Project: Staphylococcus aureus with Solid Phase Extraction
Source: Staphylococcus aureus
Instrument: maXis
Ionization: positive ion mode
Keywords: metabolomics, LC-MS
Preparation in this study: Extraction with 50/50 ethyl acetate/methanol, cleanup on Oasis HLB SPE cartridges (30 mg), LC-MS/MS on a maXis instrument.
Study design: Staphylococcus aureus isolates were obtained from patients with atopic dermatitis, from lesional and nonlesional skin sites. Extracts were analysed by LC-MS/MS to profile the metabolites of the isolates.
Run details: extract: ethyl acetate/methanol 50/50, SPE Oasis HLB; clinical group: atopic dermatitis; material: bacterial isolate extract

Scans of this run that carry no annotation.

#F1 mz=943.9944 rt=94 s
       MZ  Relative
  272.759         3
  336.396         4
  416.801         1
  424.460         6
  453.942         4
  473.016         4
  566.961         3
  642.272         2
  733.925         4
  789.987         4
  901.999         4
  943.997       100

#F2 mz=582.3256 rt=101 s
       MZ  Relative
  195.083        16
  222.131        17
  248.070        20
  309.019         7
  321.251        12
  326.219        16
  343.229         9
  497.080        19
  535.992        13
  557.003         8
  561.784         4
  582.323       100

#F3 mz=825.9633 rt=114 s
       MZ  Relative
  245.898        22
  250.929        10
  263.906        13
  337.901        13
  381.871        15
  421.939        14
  448.885        10
  579.930        11
  581.925        12
  583.919        21
  693.945        14
  695.852        13
  713.982        13
  825.959       100

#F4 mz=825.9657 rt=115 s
       MZ  Relative
  245.902        20
  246.897        14
  247.888        28
  261.905        15
  301.896        13
  337.913        13
  379.903        13
  469.911        11
  469.943        14
  581.946        29
  582.931        19
  693.969        14
  697.851        14
  825.967       100

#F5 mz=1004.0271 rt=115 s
       MZ  Relative
  221.112         7
  261.119        12
  283.105        11
  299.064        11
  351.017        13
  420.886         7
  454.886        10
  624.032         7
  644.993         6
  921.923         3
  943.994       100
  944.994        32

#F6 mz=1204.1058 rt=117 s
       MZ  Relative
  261.133         7
  283.104       100
  284.115        12
  285.115         8
  302.105         7
  303.056         7
  543.857         9
  582.105         7
  750.646         8
  835.900         6
  928.514         7
  943.901        10
  943.993        80
  945.004        20

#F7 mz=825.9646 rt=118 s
       MZ  Relative
  197.973        15
  228.922        14
  263.909        55
  268.000        21
  305.067        17
  333.023        16
  355.903        25
  449.908        21
  453.250        14
  454.940        20
  469.934        14
  471.918        16
  693.953        21
  825.959       100

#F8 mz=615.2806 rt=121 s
       MZ  Relative
  181.093        13
  209.088        11
  222.886        14
  240.107        14
  240.129        20
  247.113        99
  248.105        18
  306.142        11
  353.020        20
  354.056        11
  361.053        13
  369.176        26
  437.204        11
  615.287       100

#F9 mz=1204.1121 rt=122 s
       MZ  Relative
  241.104         8
  283.063         8
  283.106       100
  284.104        25
  388.888         6
  461.894         5
  544.212         6
  565.064         5
  628.661         5
  784.224         5
  922.022         5
  943.992        78
  945.002        55
 1005.968         8

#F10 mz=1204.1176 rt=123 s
       MZ  Relative
  261.129        11
  283.105       100
  463.673        19
  588.272        11
  782.504        13
  784.585         9
  943.908        12
  944.009        47
  944.211         9
  945.003        14
  946.000        16
  946.065        11
 1005.834        18
 1023.950         9

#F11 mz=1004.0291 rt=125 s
       MZ  Relative
   80.946        17
  267.123        12
  317.096         9
  326.874        12
  357.086         9
  404.668         8
  433.169        11
  508.251         8
  604.105        13
  640.969        12
  922.033         9
  943.894         9
  943.990       100
  945.005        22

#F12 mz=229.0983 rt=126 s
       MZ  Relative
  106.936        17
  181.100       100
  182.098        12

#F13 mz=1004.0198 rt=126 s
       MZ  Relative
  301.935        14
  484.803        29
  501.248        31
  502.841        20
  657.924        22
  742.354        21
  922.002        19
  922.987        12
  943.892        13
  944.004       100
  944.772        18
  944.995        47
  945.988        13
  955.027        14

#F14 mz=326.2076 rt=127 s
       MZ  Relative
  116.067        12
  123.118        16
  183.124        11
  183.148        26
  184.147        11
  195.101         7
  211.143        11
  223.029         6
  229.152        18
  280.165        11
  285.266         6
  298.940        16
  326.212       100

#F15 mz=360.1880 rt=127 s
       MZ  Relative
  133.039        31
  148.113        30
  194.916        27
  197.134        49
  215.228        47
  217.132       100
  218.137        48
  239.046        41
  245.128        97
  246.129        45
  263.128        58
  282.013        33

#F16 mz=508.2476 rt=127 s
       MZ  Relative
  110.070        13
  136.061        10
  179.148        18
  205.096        13
  213.126        13
  251.160        14
  357.192        12
  391.195        19
  419.162        10
  419.204        11
  429.065        10
  489.151        12
  490.237        11
  508.248       100

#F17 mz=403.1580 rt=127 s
       MZ  Relative
   84.081        24
  144.103        17
  215.147        14
  220.883        19
  244.132        44
  252.992        23
  269.073        22
  277.160        20
  300.212        15
  341.241        16
  403.155       100

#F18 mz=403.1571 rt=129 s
       MZ  Relative
  102.053        17
  136.066        30
  136.074        31
  147.081        25
  157.115        22
  183.144        42
  244.090        38
  244.128       100
  259.152        30
  281.207        25
  292.066        20
  299.208        67
  395.202        20
  403.156        83

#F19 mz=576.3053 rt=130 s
       MZ  Relative
  183.148        30
  217.118        50
  235.123        15
  266.122        33
  267.128        14
  314.137        14
  314.172       100
  315.176        63
  327.997        18
  328.144        28
  339.192        18
  349.198        17
  363.182        28
  573.314        16

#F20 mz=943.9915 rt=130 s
       MZ  Relative
  259.930         6
  403.129         9
  414.978         6
  452.485         9
  456.904         7
  530.896         7
  569.655         8
  601.890         9
  657.960         7
  671.092         9
  688.485         6
  806.070        10
  921.986         8
  943.998       100

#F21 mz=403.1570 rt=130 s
       MZ  Relative
  101.068        14
  110.068        18
  119.049        17
  121.102        14
  136.083        19
  166.119        16
  169.129        17
  184.149        15
  217.114        18
  243.874        15
  244.124        45
  296.180        16
  299.208        19
  403.161       100

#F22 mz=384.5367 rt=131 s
       MZ  Relative
  101.069        36
  102.070        33
  110.071        64
  217.117       100
  218.117        34
  235.120        40
  244.164        31
  249.099        48
  266.119        67
  296.160        44
  297.167        28
  314.171        61
  315.173        36
  363.176        36

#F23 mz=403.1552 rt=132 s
       MZ  Relative
  137.088        10
  162.088         9
  183.154        11
  193.130        10
  217.101        12
  231.114        11
  233.128        15
  244.130        22
  245.126        11
  292.110        11
  292.126        11
  360.115         9
  371.121         9
  403.155       100

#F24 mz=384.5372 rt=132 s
       MZ  Relative
  110.071        56
  155.086        26
  183.146        20
  207.126        31
  217.116       100
  227.103        30
  229.153        41
  235.122        39
  249.096        30
  260.082        19
  266.125        73
  286.174        41
  314.169        23
  318.154        22

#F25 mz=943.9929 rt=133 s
       MZ  Relative
  201.115         9
  314.168         9
  318.113        12
  382.159        10
  437.132         9
  480.455         9
  554.565        10
  579.947         7
  724.243         7
  742.058         9
  790.000         7
  802.427         9
  922.008         8
  943.985       100

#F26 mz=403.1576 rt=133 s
       MZ  Relative
  102.057         9
  136.075        10
  166.089         7
  235.033         8
  244.124        17
  245.125         6
  260.152         9
  292.130        19
  307.098         7
  359.251         9
  397.268         7
  401.285         6
  401.329        13
  403.154       100

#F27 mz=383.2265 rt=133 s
       MZ  Relative
  110.068        30
  183.146        33
  199.107        39
  217.119        63
  235.122        21
  238.130        22
  244.159        26
  249.099        29
  252.141        25
  259.137        30
  266.123        87
  296.161        30
  314.177        61
  383.223       100

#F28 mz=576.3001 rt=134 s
       MZ  Relative
  196.127        16
  207.126        16
  217.119        49
  235.118        38
  249.101        22
  250.114        22
  266.120        33
  314.170       100
  328.159        17
  345.150        19
  363.174        25
  428.216        17
  573.315        15
  576.307        41

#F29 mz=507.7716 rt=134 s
       MZ  Relative
  126.056        17
  155.089        22
  194.104        16
  209.092        31
  217.112        24
  251.132        20
  266.121        19
  305.110        16
  314.169       100
  315.169        24
  363.189        22
  474.200        18
  491.211        23
  498.757        19

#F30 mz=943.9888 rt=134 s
       MZ  Relative
  369.160         8
  464.260         9
  494.137        10
  526.245         8
  546.237         9
  552.079         9
  586.264        10
  602.044         7
  615.524        13
  644.204         7
  657.980        16
  790.029         8
  922.013         9
  944.001       100

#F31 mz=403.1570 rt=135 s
       MZ  Relative
   86.088        11
  231.116        11
  245.111         6
  261.153        14
  268.202        17
  292.252         3
  296.146        10
  305.134        14
  310.145        12
  317.093        11
  321.149         6
  339.211         8
  348.088        18
  403.156       100

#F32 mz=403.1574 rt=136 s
       MZ  Relative
  179.111        20
  241.081         8
  343.213        13
  357.200        13
  399.810         8
  403.158       100

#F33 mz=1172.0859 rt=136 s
       MZ  Relative
  251.036        14
  251.079        83
  252.080        12
  253.079        17
  608.280        10
  816.937        10
  853.920        10
  867.723        17
  943.879        11
  943.993       100
  944.970         9
  945.014        35
  945.994        10
 1015.566         9

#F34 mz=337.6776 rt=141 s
       MZ  Relative
  136.073        11
  143.115        40
  144.114         8
  171.109        38
  172.119         8
  227.090        16
  233.127         8
  244.128       100
  245.129         9
  261.121        17
  261.160         9
  268.167         8
  292.172         8
  309.211         9

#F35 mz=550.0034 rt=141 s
       MZ  Relative
   95.010        45
  130.051        52
  133.942        35
  133.966        65
  181.132        39
  183.043        55
  211.142        73
  229.154        41
  244.127       100
  279.189        44
  339.222        48
  359.173        41
  376.183        51
  483.187        39

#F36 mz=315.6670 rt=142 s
       MZ  Relative
   84.045        43
  101.076        51
  129.102       100
  130.044        90
  147.074        76
  189.076        44
  197.125        70
  217.114        50
  222.120        94
  231.161        56
  240.135        77
  241.132        80
  244.127        49
  272.143        79

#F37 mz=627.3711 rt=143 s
       MZ  Relative
  169.132        18
  171.118        18
  183.066        14
  197.130        16
  217.115        18
  244.128        95
  244.167        15
  245.131        18
  312.190        42
  383.266        15
  389.102        14
  411.260        25
  415.220        19
  627.380       100

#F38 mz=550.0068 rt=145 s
       MZ  Relative
  133.966        16
  147.077        27
  161.026        18
  193.135        17
  227.099        15
  228.906        14
  229.919        22
  244.129       100
  245.115        15
  282.229        19
  320.924        14
  340.220        14
  389.061        16
  494.280        14

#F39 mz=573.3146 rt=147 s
       MZ  Relative
  217.123        13
  237.096        11
  245.112        11
  249.095        14
  250.115        11
  254.024        11
  266.087        11
  266.126        15
  303.121        12
  314.171        25
  441.225        13
  447.253        11
  557.316        11
  573.318       100

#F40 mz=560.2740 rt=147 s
       MZ  Relative
  170.137        19
  226.127        20
  227.161        19
  245.111       100
  280.883        21
  284.152        34
  321.208        22
  350.092        15
  354.224        25
  361.267        18
  386.218        20
  442.153        14
  489.227        18
  560.278        70

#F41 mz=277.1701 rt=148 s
       MZ  Relative
   86.098        31
  125.103        15
  130.049        85
  147.079        25
  166.123        15
  169.068        12
  169.136        26
  183.149        81
  190.140        26
  211.142       100
  212.142        15
  227.098        49
  244.129        92
  245.135        23

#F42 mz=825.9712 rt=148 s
       MZ  Relative
  236.020         7
  243.889         7
  254.148         8
  284.114        10
  319.939        12
  328.106         9
  337.905        10
  377.141         9
  418.919         7
  677.966         7
  694.950         7
  695.943        12
  822.062         7
  825.969       100

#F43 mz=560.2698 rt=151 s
       MZ  Relative
  121.083         9
  141.101        11
  169.098        28
  211.141        13
  217.125        20
  245.114       100
  246.112        12
  261.125        12
  268.151        11
  317.177         9
  365.108        13
  371.052         9
  434.181        11
  510.488        13

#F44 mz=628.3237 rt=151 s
       MZ  Relative
  200.165        22
  254.151        15
  256.135        19
  268.112        14
  284.105        17
  284.132        50
  311.167        15
  340.219        15
  392.186        16
  415.223       100
  465.219        18
  474.214        20
  564.238        14
  628.328        68

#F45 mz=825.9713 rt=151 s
       MZ  Relative
  237.988        13
  239.128        17
  245.893        40
  246.898        15
  263.908        14
  265.906        14
  285.042        13
  450.185        20
  581.939        17
  641.323        19
  693.955        20
  821.629        17
  823.026        19
  825.960       100

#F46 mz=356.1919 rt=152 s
       MZ  Relative
  207.012        13
  244.120         5
  271.068        18
  271.145        21
  301.151        11
  307.179        16
  315.079         9
  339.144        11
  356.194       100

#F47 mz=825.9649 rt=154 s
       MZ  Relative
  238.061        11
  254.928        12
  261.903        21
  268.883        11
  355.192        16
  357.902        14
  363.029        12
  383.158        15
  443.173        18
  469.939        23
  679.756        14
  693.938        26
  696.979        14
  825.972       100

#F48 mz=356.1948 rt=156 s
       MZ  Relative
  138.084         7
  164.107         8
  167.082         9
  211.139         7
  239.057        11
  271.137        15
  272.140         5
  287.193         3
  297.157         4
  317.059         8
  331.115        10
  338.086         5
  339.183         6
  356.191       100

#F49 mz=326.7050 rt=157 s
       MZ  Relative
  129.065        16
  130.051        16
  148.068        17
  169.134        36
  185.140        16
  185.162       100
  208.025        16
  213.160        63
  214.160        23
  227.103        31
  244.133        58
  245.133        28
  296.089        16
  303.279        21

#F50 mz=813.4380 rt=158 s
       MZ  Relative
  183.150        28
  200.101        26
  211.150        32
  217.123        24
  284.130        22
  312.186        54
  318.165        69
  355.165        26
  528.293        61
  529.299        29
  571.343        23
  572.280        21
  597.312        26
  813.445       100

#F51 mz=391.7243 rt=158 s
       MZ  Relative
  141.104        12
  147.063        13
  170.047        16
  184.114        13
  184.152        13
  200.140       100
  201.142        17
  213.117        14
  228.132        44
  231.092        22
  248.126        30
  308.198        17
  312.202        19
  365.698        14

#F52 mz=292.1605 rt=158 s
       MZ  Relative
   83.021        15
  193.132        24
  233.124       100
  234.141        27
  247.119        22
  268.245         4

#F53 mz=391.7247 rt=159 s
       MZ  Relative
   86.095         7
  130.048        14
  147.075        31
  149.023         7
  169.064         7
  183.150         9
  195.088         7
  200.140       100
  201.142        17
  228.135        22
  229.134         7
  248.119        14
  258.105         6
  308.192         8

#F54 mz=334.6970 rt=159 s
       MZ  Relative
   86.092        18
  101.074        35
  127.084        20
  130.048        18
  147.077       100
  156.073        20
  170.048        25
  183.155        27
  209.132        25
  211.140        34
  230.109        32
  248.123        19
  305.111        21
  331.112        26

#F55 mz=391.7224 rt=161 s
       MZ  Relative
   86.101        15
  130.045        16
  147.076       100
  148.073        12
  183.146        25
  200.136        96
  214.068        11
  228.129        21
  229.096        12
  230.117        15
  248.103        16
  309.195        12
  362.206        14
  370.205        13

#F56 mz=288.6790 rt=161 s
       MZ  Relative
  110.069       100
  116.070        84
  129.101        11
  166.061         9
  167.075        10
  178.129        16
  183.147        12
  223.153        26
  227.017        10
  229.148        11
  249.127        10
  251.154        27
  252.152        10
  263.140        12

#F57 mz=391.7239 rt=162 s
       MZ  Relative
  101.068        15
  130.044        19
  161.077        15
  183.053        15
  185.096        18
  200.136       100
  228.131        33
  229.110        27
  230.141        24
  237.135        16
  244.124        18
  248.128        26
  259.077        15
  364.223        15

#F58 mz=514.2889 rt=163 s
       MZ  Relative
   86.101        14
  138.054         9
  180.079        11
  183.162        11
  229.110         9
  229.155       100
  234.192        10
  267.114         7
  268.119         8
  286.134        13
  328.220        13
  381.144        10
  385.159        14
  514.287        15

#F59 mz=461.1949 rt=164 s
       MZ  Relative
  150.054        56
  151.055        32
  172.956        33
  175.089        30
  182.128        25
  183.153        94
  234.135        30
  248.115        46
  249.103        25
  263.134        62
  266.124        65
  363.177        50
  459.250        28
  461.197       100

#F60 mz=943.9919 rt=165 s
       MZ  Relative
  125.068         7
  198.114         9
  239.105         7
  294.155         9
  317.152         8
  325.183         7
  384.181         7
  575.319         7
  620.044         6
  624.900         6
  671.272         6
  750.406         8
  842.284         8
  943.990       100

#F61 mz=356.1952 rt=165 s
       MZ  Relative
  213.125         7
  271.138        11
  272.139         6
  274.778         3
  320.654         7
  326.960         9
  329.226         7
  331.223         4
  342.211         3
  356.195       100

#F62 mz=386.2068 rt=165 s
       MZ  Relative
   86.094        19
   97.074        23
  140.068        17
  146.097        17
  169.112        22
  203.093        17
  204.110        15
  226.115        16
  229.157        15
  239.038        16
  243.149       100
  271.056        16
  289.152        14
  308.199        22

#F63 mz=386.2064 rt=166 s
       MZ  Relative
   82.944        59
  124.072        48
  146.099        53
  183.145        78
  197.125       100
  211.140        47
  212.103        76
  217.030        63
  243.145        54
  267.103        47
  277.137        50
  289.156        72
  290.118        55
  350.159        46

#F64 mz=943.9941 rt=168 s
       MZ  Relative
  201.113        11
  223.161         9
  282.150        13
  358.132        21
  418.996        18
  576.256        10
  594.205        11
  621.821        16
  634.781        10
  660.168        18
  836.287        18
  909.130        12
  923.016        10
  943.994       100

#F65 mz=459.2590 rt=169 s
       MZ  Relative
  150.062        16
  169.134        49
  197.136        24
  198.134        13
  201.128        12
  222.120        12
  229.149        20
  245.110        13
  263.142        25
  266.130        13
  336.143        13
  360.202        27
  361.141        13
  459.265       100

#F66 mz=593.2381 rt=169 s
       MZ  Relative
  239.144         6
  244.095         7
  245.127        10
  266.099         7
  289.088         6
  327.179         5
  348.244         6
  349.167         6
  351.186         7
  363.146         6
  375.088         8
  394.173         5
  412.191         6
  593.243       100

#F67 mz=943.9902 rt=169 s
       MZ  Relative
  244.152        12
  252.165        12
  301.091        13
  319.089        15
  368.101        13
  385.195        11
  391.053        13
  572.218        10
  666.246        13
  678.958        13
  717.392        10
  763.595        18
  825.945        10
  943.993       100

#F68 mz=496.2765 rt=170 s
       MZ  Relative
  110.069        19
  183.146        52
  184.153        23
  245.125        21
  266.105        81
  267.124        23
  286.170        18
  329.223        23
  351.207        81
  352.211        18
  379.199        45
  380.203        64
  413.044        18
  496.271       100

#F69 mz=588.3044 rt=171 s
       MZ  Relative
  169.132        32
  181.098        19
  183.150        12
  251.132        15
  263.108        12
  263.149        25
  296.158        12
  301.065        14
  326.182        12
  374.173        11
  406.167        11
  445.284        12
  490.263        10
  588.302       100

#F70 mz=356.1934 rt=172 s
       MZ  Relative
  116.078        11
  148.055        13
  159.111         5
  178.072        12
  190.085        14
  201.117        10
  208.049        10
  224.052         4
  292.164        12
  317.188        12
  338.903         2
  354.163        19
  356.191       100

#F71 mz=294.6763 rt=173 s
       MZ  Relative
   95.058        44
  116.070       100
  121.086        24
  171.115        17
  183.148        42
  202.132        22
  227.105        17
  234.042        20
  234.149        15
  235.149        48
  236.154        45
  237.225        17
  263.102        20
  263.148        84

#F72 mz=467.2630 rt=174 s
       MZ  Relative
  150.056        31
  157.050        32
  173.125        38
  203.120        29
  216.080        41
  228.113        26
  248.085        28
  284.173        26
  294.117        29
  314.114        33
  320.118        34
  345.826        26
  382.206       100
  382.279        32

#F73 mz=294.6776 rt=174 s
       MZ  Relative
   86.096        29
  116.068       100
  117.072        13
  122.061        16
  161.069        25
  233.116        13
  235.156        58
  263.147        96
  264.148        12
  265.094        19
  270.031        11
  293.109        20

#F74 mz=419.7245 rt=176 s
       MZ  Relative
  155.053         6
  183.147         9
  195.112        11
  213.085        10
  213.114         6
  217.131        12
  230.110       100
  231.110        10
  240.175         9
  245.117        11
  252.136         7
  272.156         6
  337.222        27
  365.215        11

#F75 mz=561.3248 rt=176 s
       MZ  Relative
  147.073        53
  183.145        31
  226.116        19
  248.125        53
  339.197        26
  340.167        45
  377.196        16
  391.245        16
  453.240        49
  458.257        19
  532.275        21
  555.312       100
  556.320        34
  557.323        25

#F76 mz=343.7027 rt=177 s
       MZ  Relative
  169.107         8
  197.104         4
  214.128         9
  229.154       100
  230.156        20
  310.196         4
  311.184         6

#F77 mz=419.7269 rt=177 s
       MZ  Relative
  120.082         5
  133.060         5
  155.080         4
  183.147        11
  213.087         7
  217.133        10
  230.111       100
  231.119         7
  240.170         5
  245.127         9
  252.134         5
  337.223        11
  365.217        17
  366.223         5

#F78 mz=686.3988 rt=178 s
       MZ  Relative
  192.121         4
  197.103         5
  205.114         7
  212.133         5
  229.151         6
  266.124         6
  267.139         5
  325.181         5
  376.215         6
  413.233         9
  500.238         7
  527.280         6
  669.374         7
  686.394       100

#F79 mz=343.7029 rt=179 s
       MZ  Relative
  112.085         8
  164.082         4
  169.106         8
  197.105         7
  214.131        17
  215.135         6
  218.134         4
  229.154       100
  230.158        11
  231.157         4
  294.161         5
  310.191         4
  311.177        12
  312.188         7

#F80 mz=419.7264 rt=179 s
       MZ  Relative
  183.148         5
  213.089         6
  217.132         8
  230.113       100
  231.117        13
  240.167         3
  245.126         8
  252.132         9
  337.222        10
  365.216        13
  399.201         8

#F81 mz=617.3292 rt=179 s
       MZ  Relative
  155.085         7
  173.126         7
  183.147        26
  211.143        27
  245.123         6
  248.123         6
  256.140         6
  284.147         7
  298.173        13
  316.185        29
  512.281         7
  577.298        10
  615.338        10
  617.327       100

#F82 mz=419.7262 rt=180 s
       MZ  Relative
  155.079         5
  183.146         5
  213.084         9
  217.132         9
  230.112       100
  231.114        15
  240.170         5
  245.130         7
  252.134         8
  337.222        16
  338.239         6
  365.218        21
  366.209         4
  399.201         5

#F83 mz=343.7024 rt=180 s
       MZ  Relative
  110.060        34
  169.099        20
  183.146        13
  199.108        26
  215.134        43
  229.150       100
  245.113        25
  279.923        18
  283.151        27
  310.195        19
  311.193        31
  326.940        18
  330.187        14
  342.159        29

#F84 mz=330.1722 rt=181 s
       MZ  Relative
  102.053        58
  116.075        20
  118.090       100
  119.088        20
  120.083        25
  141.102        29
  169.097        77
  199.118        32
  217.131        63
  229.121        30
  245.124        26
  298.155        68
  299.159        26
  316.165        53

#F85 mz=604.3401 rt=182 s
       MZ  Relative
  147.075         9
  173.128         8
  198.115        11
  201.127        11
  226.119        15
  243.119         7
  248.125        46
  312.170         8
  340.156        20
  453.250         9
  540.283         8
  555.309       100
  556.318        23
  557.321         9

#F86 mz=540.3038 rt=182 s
       MZ  Relative
  195.113         6
  200.139        47
  201.140        13
  215.137       100
  216.146        13
  228.133        38
  229.140         6
  308.202         7
  312.194         6
  316.189        14
  325.186         5
  409.251         6
  510.302         4
  537.305         5

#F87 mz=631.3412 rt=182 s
       MZ  Relative
  155.079        11
  183.153        29
  211.125        20
  211.149        14
  245.117        14
  267.106        11
  284.143        16
  323.168        15
  331.217        12
  439.211        11
  465.212        11
  504.310        11
  629.391        12
  631.349       100

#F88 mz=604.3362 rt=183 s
       MZ  Relative
  147.074        15
  170.050        11
  195.113        15
  211.144        14
  230.088        12
  243.107        13
  244.130        10
  248.120        37
  304.669        10
  308.192        12
  340.159        36
  453.255        10
  555.312       100
  556.316        26

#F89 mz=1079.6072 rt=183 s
       MZ  Relative
  212.098        35
  228.132        43
  264.136        17
  308.200        62
  365.217        18
  409.242        34
  523.285        18
  537.298        19
  576.312        18
  638.344        39
  690.391        20
  852.490        74
  865.491        38
 1079.619       100

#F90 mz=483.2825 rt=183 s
       MZ  Relative
  120.079        19
  155.120        16
  167.114        18
  183.151        15
  211.140        18
  212.102        14
  215.133       100
  216.101        14
  216.137        15
  244.097        14
  280.201        14
  384.983        16
  409.274        14
  458.296        17

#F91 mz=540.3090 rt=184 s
       MZ  Relative
  183.112        11
  183.147        14
  200.137        29
  201.135         7
  215.137       100
  216.137         9
  228.134        35
  229.137         6
  230.109         7
  308.196        11
  316.184        10
  391.236         6
  409.238         6
  427.264         7
